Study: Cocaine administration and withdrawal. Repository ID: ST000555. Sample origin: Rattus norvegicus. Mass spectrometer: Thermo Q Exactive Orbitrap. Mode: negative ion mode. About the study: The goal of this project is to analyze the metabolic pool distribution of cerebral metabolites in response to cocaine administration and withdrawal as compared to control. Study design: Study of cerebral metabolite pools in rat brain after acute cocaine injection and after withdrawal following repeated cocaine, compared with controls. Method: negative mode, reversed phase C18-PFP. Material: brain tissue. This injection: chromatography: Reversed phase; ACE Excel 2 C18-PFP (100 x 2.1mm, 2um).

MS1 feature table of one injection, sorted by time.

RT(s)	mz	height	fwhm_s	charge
175	805.1	9.2e3	3	-
175	644.0	9.2e3	2	-
175	796.9	7.4e3	5	1
175	989.4	6.6e3	4	-
175	959.8	6.4e3	5	1
175	343.3	6.2e3	3	-
175	856.0	6.1e3	1	-
175	615.2	5.8e3	5	-
175	766.2	5.7e3	2	-
175	467.2	5.7e3	2	-
176	581.1	3.0e4	2	1
176	583.1	2.9e4	2	-
176	558.7	2.5e4	1	-
176	922.3	2.2e4	2	-
176	923.9	1.4e4	2	1
176	585.3	1.4e4	2	-
176	781.8	1.3e4	1	-
176	423.1	1.3e4	5	-
176	983.1	1.1e4	5	-
176	733.8	1.0e4	3	-
176	560.2	9.6e3	3	-
176	281.3	9.6e3	3	-
176	573.2	9.5e3	4	-
176	932.5	9.1e3	3	-
176	804.1	8.8e3	2	-
176	178.2	8.4e3	2	-
176	802.1	8.4e3	3	-
176	535.3	8.3e3	2	-
176	946.6	8.2e3	4	1
176	788.6	7.1e3	2	-
176	466.2	7.1e3	4	-
176	758.1	7.0e3	2	-
176	394.3	5.7e3	3	-
176	286.2	5.6e3	2	-
176	699.2	5.4e3	4	-
176	900.1	3.8e4	2	1
176	783.2	3.3e4	2	1
176	660.7	1.3e4	3	-
176	966.0	1.0e4	3	-
176	733.0	9.8e3	2	-
176	561.0	9.6e3	2	-
176	282.0	9.0e3	4	-
176	850.7	8.2e3	2	-
176	896.0	5.5e3	4	-
177	491.0	3.3e4	2	1
177	272.1	1.3e4	4	1
177	628.2	8.6e3	3	1
177	920.2	7.4e3	3	1
177	729.2	6.7e3	5	-
177	293.3	5.6e3	3	-
177	653.7	5.4e3	4	-
177	732.0	1.1e4	2	-
177	897.5	9.2e3	4	-
177	747.2	1.9e4	3	-
177	458.0	8.4e3	4	-
177	834.8	7.9e3	4	-
177	731.4	7.0e3	5	-
177	837.1	5.7e3	3	1
178	381.9	2.1e4	4	-
178	764.8	1.2e4	3	1
178	384.0	8.2e3	4	1
178	603.0	6.9e3	3	-
179	601.9	9.5e3	2	-
179	603.9	8.8e3	2	-
179	767.0	8.1e3	3	1
179	559.3	6.6e3	3	-
179	782.2	6.5e3	3	-
179	748.2	5.8e3	4	-
179	777.1	2.2e4	3	1
179	733.7	1.5e4	1	-
180	716.3	8.6e3	2	-
180	737.9	3.0e4	3	1
180	760.2	1.1e4	3	1
180	735.1	9.6e3	3	-
180	642.4	9.2e3	2	-
180	758.1	9.0e3	3	-
181	704.9	3.3e4	2	1
181	241.1	1.8e4	2	-
181	893.0	1.7e4	3	-
181	287.0	1.6e4	3	-
181	903.8	9.9e3	3	1
181	574.1	6.5e3	3	-
181	668.9	6.2e3	4	-
181	773.0	3.4e4	2	1
181	528.3	2.4e4	2	1
181	775.2	2.1e4	3	1
181	770.4	1.7e4	2	1
181	271.1	1.2e4	2	-
181	759.3	1.1e4	3	-
181	870.8	1.0e4	2	-
181	242.2	7.7e3	2	-
181	848.9	7.4e3	3	-
181	411.2	5.8e3	3	-
182	377.2	2.2e4	2	1
182	397.1	1.3e4	3	-
182	849.9	7.9e3	2	1
182	847.0	6.7e3	2	1
182	921.2	2.7e4	2	1
182	465.2	1.9e4	3	1
182	471.2	1.2e4	5	1
182	338.3	7.4e3	3	-
182	827.2	6.7e3	1	-
182	372.1	6.5e3	2	-
182	374.2	6.3e3	5	-
182	480.9	5.9e3	4	-
183	253.2	1.3e4	2	-
183	713.4	9.4e3	3	1
183	888.3	5.9e3	3	-
183	309.1	6.6e3	3	-
183	972.8	6.2e3	2	1
183	301.2	5.5e3	2	-
184	373.1	1.6e4	3	-
184	880.8	8.8e3	4	-
184	507.3	6.7e3	2	1
184	880.0	6.2e3	4	-
184	314.2	5.5e3	2	-
184	981.4	1.6e4	3	1
184	992.3	6.8e3	2	1
185	283.1	2.2e4	2	1
185	980.9	1.1e4	3	1
185	639.0	1.0e4	4	-
185	981.8	1.0e4	5	-
185	207.0	5.6e3	4	-
185	553.2	1.8e4	2	1
185	348.9	1.7e4	2	-
185	224.1	9.7e3	2	-
185	575.1	8.8e3	1	1
185	287.1	8.6e3	2	1
185	558.0	6.6e3	4	-
185	345.1	6.3e3	2	1
185	281.2	6.1e3	5	-
185	818.6	5.7e3	5	-
186	558.8	3.7e4	2	1
186	739.4	7.3e3	2	-
186	988.6	7.1e3	3	-
187	989.3	7.6e3	7	-
187	740.0	7.1e3	4	-
187	802.7	8.5e3	3	-
188	803.6	9.0e3	4	1
188	470.3	6.7e3	3	-
188	581.1	6.4e3	4	1
188	751.2	1.2e4	3	-
188	787.2	8.7e3	4	-
188	788.1	7.6e3	3	-
188	857.3	7.3e3	2	-
188	795.9	7.0e3	4	1
188	789.8	6.9e3	3	1
188	473.0	6.5e3	3	-
188	998.7	3.2e4	2	1
188	754.0	2.9e4	2	1
188	629.9	2.7e4	2	1
188	775.8	2.3e4	2	1
188	627.8	1.8e4	2	1
188	756.0	1.7e4	2	1
188	229.2	1.6e4	2	1
188	225.1	1.2e4	4	-
188	846.2	1.1e4	3	1
188	771.9	1.1e4	2	-
188	527.0	9.5e3	3	-
188	750.0	7.3e3	4	-
188	793.8	6.2e3	3	-
189	752.0	3.8e4	2	1
189	996.8	2.5e4	2	1
189	773.8	2.1e4	2	1
189	619.4	1.9e4	4	1
189	791.8	7.5e3	3	-
189	794.0	7.4e3	3	-
189	909.9	7.3e3	2	-
189	300.1	7.2e3	4	-
189	850.0	6.7e3	3	-
189	794.9	6.4e3	3	-
189	327.3	6.2e3	4	-
189	960.7	6.2e3	4	-
189	930.6	5.7e3	3	-
189	702.9	5.7e3	3	-
189	858.6	2.4e4	3	-
189	235.1	8.0e3	3	-
189	700.6	7.3e3	3	-
189	831.4	5.4e3	3	1
189	869.2	5.4e3	2	-
190	994.9	9.1e3	4	1
190	328.0	8.2e3	4	-
190	792.9	8.2e3	3	-
190	326.0	7.8e3	5	-
190	681.1	6.6e3	2	1
190	632.0	5.4e3	4	-
190	859.3	9.4e3	3	-
190	354.3	6.6e3	3	-
190	945.6	5.7e3	5	1
192	605.1	8.9e3	3	1
192	431.2	8.8e3	3	-
192	882.2	7.2e3	3	1
192	908.5	7.9e3	3	1
192	223.1	7.4e3	3	1
192	880.2	6.4e3	2	-
192	337.2	6.0e3	2	-
192	871.0	5.8e3	2	-
193	974.7	1.4e4	2	1
193	750.7	6.0e3	2	1
194	988.0	1.4e4	2	1
194	321.1	6.3e3	2	-
194	951.5	5.4e3	2	-
194	285.3	8.6e3	2	-
194	488.2	7.2e3	2	-
194	756.4	5.9e3	7	-
194	980.1	5.8e3	4	-
195	376.1	9.0e3	2	1
195	735.6	5.6e3	3	-
196	967.9	6.2e3	2	-
196	841.3	8.1e3	4	-
196	320.1	7.7e3	3	-
196	742.0	5.9e3	4	-
197	914.1	1.2e4	2	1
197	983.0	8.1e3	3	-
197	391.2	6.3e3	5	-
197	941.4	5.7e3	4	1
197	931.9	1.5e4	3	1
197	359.1	1.1e4	2	1
197	676.1	1.1e4	2	1
197	991.2	7.3e3	3	-
198	801.1	4.0e4	2	1
198	943.2	9.3e3	4	1
198	917.8	8.0e3	3	-
198	712.6	5.4e3	2	-
198	390.2	5.5e3	3	-
198	341.2	5.5e3	4	-
199	950.6	7.1e3	4	-
199	197.1	7.5e3	4	-
199	322.3	6.3e3	2	-
200	333.1	9.0e3	2	1
200	787.3	7.8e3	3	-
200	243.1	1.3e4	2	-
200	780.5	5.9e3	3	-
200	476.1	1.2e4	2	1
200	240.1	8.2e3	2	-
200	862.7	5.7e3	4	-
201	931.4	1.4e4	3	-
201	919.3	7.9e3	3	-
202	304.1	1.4e4	2	-
202	405.2	7.1e3	3	1
202	867.7	6.4e3	3	-
202	350.2	2.8e4	2	1
202	796.8	1.2e4	2	-
202	493.3	7.3e3	2	1
203	797.1	1.4e4	3	-
203	946.2	1.3e4	4	1
203	213.0	7.1e3	3	-
203	431.3	1.6e4	2	1
203	929.7	1.5e4	4	-
203	292.1	1.2e4	2	1
203	957.4	9.2e3	4	-
203	597.3	7.1e3	3	-
204	190.0	3.8e4	2	1
204	966.9	6.6e3	4	1
204	852.7	5.4e3	2	-
204	460.3	1.1e4	2	1
204	322.2	9.7e3	2	1
204	958.0	6.1e3	7	1
205	633.4	1.3e4	5	-
205	943.0	1.0e4	1	-
205	488.3	6.3e3	2	-
205	977.6	5.9e3	3	-
205	931.9	2.4e4	2	1
205	605.1	9.0e3	4	1
205	787.6	8.4e3	4	1
205	329.3	6.9e3	2	-
205	815.2	6.4e3	2	-
206	818.6	9.4e3	2	1
206	281.2	1.9e4	2	1
206	898.8	9.7e3	3	1
206	939.5	7.8e3	6	-
206	201.1	5.6e3	3	-
207	996.7	3.9e4	2	1
207	324.3	1.2e4	2	1
207	752.2	9.8e3	2	1
207	774.0	8.8e3	5	1
207	966.5	6.0e3	4	-
207	783.3	5.5e3	4	-
207	995.9	2.8e4	4	-
207	634.5	1.9e4	2	-
207	953.7	1.4e4	3	-
207	809.5	9.4e3	2	1
207	948.2	6.5e3	2	-
207	926.9	6.4e3	4	-
208	596.5	3.5e4	3	-
208	936.8	2.9e4	2	-
208	824.5	1.6e4	3	-
208	659.7	1.5e4	3	-
208	994.5	1.3e4	4	-
208	381.3	1.2e4	1	1
208	866.6	1.1e4	3	1
208	914.9	6.7e3	1	-
208	978.4	6.1e3	4	-
208	861.7	3.1e4	3	-
208	894.0	2.8e4	3	-
208	825.0	2.6e4	3	-
208	925.3	1.7e4	3	-
208	872.6	1.7e4	2	-
208	635.1	1.1e4	2	-
208	906.0	1.1e4	3	-
208	979.1	8.1e3	4	-
208	905.1	7.5e3	4	-
208	938.4	6.4e3	4	-
208	982.7	6.1e3	4	-
209	129.0	6.4e3	4	-
209	386.3	1.1e4	2	1
209	792.0	8.4e3	4	1
209	961.3	6.4e3	2	-
209	680.6	6.0e3	4	-
209	853.1	5.7e3	5	1
210	329.3	3.9e4	2	1
210	708.5	1.1e4	6	-
210	843.4	7.1e3	1	-
210	759.4	8.6e3	4	-
211	798.9	1.7e4	3	1
211	638.8	8.9e3	1	-
211	870.3	7.6e3	2	1
211	801.5	7.0e3	3	-
211	328.1	6.7e3	5	-
211	923.1	6.6e3	3	-
211	802.3	5.9e3	4	-
211	578.5	1.8e4	3	-
211	195.1	1.1e4	4	-
211	328.3	8.3e3	2	-
211	238.9	7.2e3	3	-
211	323.2	5.5e3	4	-
212	679.6	4.0e4	2	-
212	723.3	2.4e4	2	-
212	849.1	1.2e4	4	-
212	964.8	1.1e4	2	-
212	873.3	8.6e3	3	-
213	619.1	3.6e4	2	-
213	773.9	2.6e4	2	1
213	207.1	1.0e4	2	-
213	375.2	9.6e3	2	-
213	415.2	7.8e3	2	1
213	765.5	5.9e3	2	-
213	377.1	1.0e4	2	-
213	376.2	6.0e3	3	-
214	360.1	6.2e3	2	1
214	872.4	1.0e4	3	-
215	598.3	1.7e4	3	-
215	997.4	8.8e3	3	1
215	748.0	3.4e4	2	-
215	892.7	1.4e4	2	-
215	903.1	1.3e4	2	1
216	638.8	3.9e4	2	1
216	755.9	1.3e4	3	1
216	892.0	1.3e4	3	1
216	375.0	9.8e3	2	-
217	527.0	3.1e4	2	1
217	487.4	1.8e4	2	1
217	858.0	1.2e4	3	-
217	457.2	9.7e3	2	-
217	473.4	9.4e3	2	1
217	857.2	7.6e3	2	-
217	935.2	7.1e3	6	-
217	909.0	5.5e3	2	1
218	885.5	1.0e4	2	1
218	968.9	8.2e3	2	-
218	345.2	6.1e3	2	1
218	901.9	5.4e3	4	-
218	816.6	1.1e4	4	-
218	900.9	5.9e3	3	-
219	794.6	1.6e4	3	1
219	816.3	1.1e4	3	1
219	806.1	7.7e3	3	-
219	428.3	1.3e4	5	-
220	828.3	1.4e4	2	-
220	662.6	6.7e3	3	-
220	321.2	6.2e3	3	-
220	856.8	2.0e4	3	-
220	942.6	9.6e3	2	-
220	915.5	8.7e3	6	-
220	957.2	6.4e3	2	-
220	955.4	5.6e3	5	-
221	984.7	2.3e4	4	1
221	916.2	1.5e4	3	1
221	857.1	2.7e4	3	-
221	898.8	1.7e4	3	1
221	903.5	1.2e4	2	1
221	669.2	8.7e3	3	1
221	221.1	6.2e3	4	1
222	680.2	7.4e3	3	-
222	945.2	5.9e3	4	-
222	830.8	2.0e4	2	-
222	933.7	1.8e4	4	-
222	143.1	1.5e4	8	1
222	405.3	1.0e4	4	1
222	197.0	9.0e3	3	-
223	969.4	7.1e3	3	-
223	896.2	6.7e3	4	-
223	853.1	2.8e4	2	1
223	682.3	1.1e4	3	-
223	993.9	6.7e3	3	1
223	345.2	5.9e3	2	-
224	777.6	1.4e4	2	-
224	622.1	5.5e3	3	-
224	705.2	1.6e4	2	-
224	806.7	5.4e3	4	-
